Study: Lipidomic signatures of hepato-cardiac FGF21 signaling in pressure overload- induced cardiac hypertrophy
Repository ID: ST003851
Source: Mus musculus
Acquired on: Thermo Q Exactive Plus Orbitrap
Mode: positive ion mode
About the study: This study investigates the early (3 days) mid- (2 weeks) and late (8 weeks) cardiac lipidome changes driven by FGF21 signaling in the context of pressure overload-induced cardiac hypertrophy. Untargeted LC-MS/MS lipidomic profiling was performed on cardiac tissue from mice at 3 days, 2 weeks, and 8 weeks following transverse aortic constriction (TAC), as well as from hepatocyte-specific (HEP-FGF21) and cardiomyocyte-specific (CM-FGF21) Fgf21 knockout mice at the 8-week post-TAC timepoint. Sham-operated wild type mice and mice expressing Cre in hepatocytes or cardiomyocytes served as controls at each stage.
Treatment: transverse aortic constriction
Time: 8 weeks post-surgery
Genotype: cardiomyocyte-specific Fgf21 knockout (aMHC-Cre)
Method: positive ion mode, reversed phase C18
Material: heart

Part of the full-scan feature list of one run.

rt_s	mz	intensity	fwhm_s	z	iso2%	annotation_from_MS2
956	572.4378	3.1e6	360	-	-	C28H62NO10+
956	748.5430	2.7e6	358	1	-
956	484.3850	2.1e6	360	-	-
956	792.5695	1.9e6	318	-	-
956	816.7206	1.9e6	29	-	-
956	162.1126	1.7e6	32	-	-
956	836.5957	1.6e6	358	-	-
976	177.1238	2.6e6	27	-	-
981	162.1126	1.5e6	28	-	-
990	264.2183	3.3e6	25	-	-
1006	264.2182	3.1e6	9	-	-
1024	264.2183	3.2e6	18	-	-
1024	162.1126	1.5e6	32	-	-
1034	162.1126	1.4e6	14	-	-
1040	264.2183	3.1e6	12	-	-
1043	235.1919	4.7e6	57	-	-
1043	236.1867	1.2e6	78	-	-
1050	221.1763	4.1e6	94	-	-	C12H21N4+
1056	257.1861	3.5e6	350	-	-
1056	162.1126	1.5e6	12	-	-
1056	176.0710	1.2e6	355	-	-
1063	235.1919	4.9e6	21	-	-
1063	150.0917	1.3e6	348	-	-
1066	162.1124	1.4e6	14	-	-
1070	264.2183	3.3e6	39	-	-
1086	221.1762	4.4e6	11	-	-
1091	169.0974	1.2e6	372	-	-
1093	221.1762	4.2e6	11	-	-	C12H21N4+
1093	543.3837	1.6e6	269	-	-
1093	162.1127	1.5e6	30	-	-
1100	239.1948	2.1e6	348	-	-
1100	215.1838	1.6e6	366	-	-
1102	221.1762	4.6e6	11	-	-	C12H21N4+
1104	440.3587	1.6e6	360	-	-
1105	159.1045	1.6e6	334	-	-
1107	162.1124	1.4e6	9	-	-
1109	198.1855	1.5e6	405	-	-
1111	298.2489	2.6e6	307	-	-
1111	296.2333	1.7e6	313	-	-
1111	160.0759	1.3e6	360	-	-
1112	236.1652	2.0e6	334	-	-
1112	216.1597	1.7e6	369	-	-
1114	221.1762	5.0e6	9	-	-
1114	311.1966	1.7e6	305	-	-
1116	174.1128	5.3e6	358	-	-
1118	306.2653	1.4e7	315	-	-
1118	557.3993	2.1e6	242	1	-
1118	156.1025	1.7e6	370	-	-
1118	266.1388	1.2e6	358	-	-
1118	154.0865	1.2e6	334	-	-
1118	220.1892	1.2e6	390	-	-
1120	333.2763	2.7e6	240	-	-
1120	259.2098	1.5e6	358	-	-
1120	162.1126	1.5e6	25	-	-
1120	242.2115	1.3e6	364	-	-
1120	283.1653	1.3e6	354	-	-
1120	168.1022	1.2e6	347	-	-
1123	163.1312	1.4e6	309	-	-
1123	162.0916	1.2e6	156	-	-
1125	176.1437	2.2e7	351	1	-	C12H18N+
1125	296.2220	2.8e6	321	-	-
1125	265.1548	1.3e6	342	-	-
1125	319.2607	1.2e6	313	-	-
1127	224.1759	2.7e7	355	-	-
1127	347.2920	4.1e6	254	-	-
1127	320.2810	1.3e6	168	-	-
1127	271.2018	1.2e6	356	-	-
1128	307.2685	2.6e6	279	-	-
1128	267.2067	1.6e6	366	-	-
1130	252.1232	3.4e6	364	-	-
1130	277.2275	1.9e6	361	-	-
1132	292.2496	4.1e7	279	1	-
1132	184.1698	7.4e6	427	-	-
1132	244.1909	6.5e6	360	-	-
1132	234.1855	5.0e6	334	-	-
1132	220.1699	4.1e6	351	-	-	C14H22NO+
1132	332.2810	3.5e6	256	-	-
1132	249.1963	3.3e6	365	-	-
1134	162.1280	1.1e7	361	-	-	C11H16N+
1134	292.2133	1.0e7	359	1	-
1134	263.2119	4.9e6	367	-	-
1134	206.1542	4.5e6	352	-	-
1134	225.1793	3.7e6	341	-	-
1134	297.1809	1.7e6	363	-	-
1134	187.1525	1.6e6	384	-	-
1134	271.1653	1.3e6	341	-	-
1135	270.2177	1.4e7	356	1	21	C14H28N3O2+
1135	284.2333	9.4e6	323	1	-
1135	258.1814	2.8e6	181	-	-
1135	295.2017	2.2e6	242	-	-
1135	267.1704	2.1e6	365	-	-
1135	297.2173	2.1e6	343	-	-
1135	281.1861	1.5e6	355	-	-
1135	262.1996	1.4e6	204	-	-
1137	203.1546	9.0e7	359	-	-	C13H19N2+
1137	236.1760	8.6e7	252	1	-	C13H22N3O+
1137	237.1600	2.6e7	363	1	6	C13H21N2O2+
1137	217.1702	2.5e7	312	1	-
1137	256.2020	2.4e7	326	1	28
1137	277.2024	2.1e7	145	1	18
